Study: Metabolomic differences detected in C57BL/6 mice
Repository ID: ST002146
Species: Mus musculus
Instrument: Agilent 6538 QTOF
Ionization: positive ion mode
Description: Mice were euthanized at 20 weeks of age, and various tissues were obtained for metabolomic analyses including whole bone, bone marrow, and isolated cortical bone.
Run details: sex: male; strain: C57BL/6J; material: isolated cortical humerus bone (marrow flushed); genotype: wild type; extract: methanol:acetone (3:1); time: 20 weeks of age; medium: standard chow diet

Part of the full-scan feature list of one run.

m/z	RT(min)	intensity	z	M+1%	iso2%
934.431	6.09	1.7e3	-	-	-
1047.597	6.09	1.3e3	-	-	-
936.429	6.09	1.3e3	-	-	-
504.336	6.12	7.8e3	-	-	-
337.161	6.12	7.1e3	-	-	-
335.165	6.12	4.6e3	-	-	-
824.562	6.12	3.7e3	-	-	-
339.176	6.12	3.2e3	-	-	-
860.526	6.12	2.4e3	-	-	-
881.495	6.12	1.8e3	-	-	-
151.126	6.12	1.8e3	-	-	-
869.531	6.12	1.6e3	-	-	-
175.118	6.12	1.5e3	-	-	-
938.442	6.12	1.3e3	-	-	-
407.744	6.14	7.2e3	2	44	-
406.740	6.14	5.8e3	-	-	-
840.508	6.14	5.4e3	1	50	45
850.463	6.14	4.1e3	1	45	89
865.513	6.14	3.5e3	-	-	-
476.307	6.14	2.6e3	-	-	-
899.477	6.14	2.1e3	-	-	-
413.756	6.14	2.0e3	-	-	-
781.042	6.14	1.9e3	-	-	-
323.965	6.14	1.5e3	-	-	-
193.159	6.14	1.5e3	-	-	-
398.756	6.14	1.3e3	-	-	-
166.128	6.16	7.3e3	-	-	-
767.561	6.16	5.9e3	-	-	-
742.562	6.16	5.4e3	1	46	-
162.123	6.16	4.6e3	-	-	-
752.509	6.16	3.3e3	-	-	-
408.749	6.16	2.8e3	-	-	-
311.162	6.16	2.7e3	-	-	-
740.545	6.16	2.6e3	-	-	-
394.738	6.16	2.3e3	-	-	-
149.021	6.16	1.3e3	-	-	-
814.546	6.18	5.0e3	1	39	-
395.215	6.18	2.9e3	-	-	-
836.532	6.18	2.9e3	1	72	-
400.751	6.18	2.1e3	-	-	-
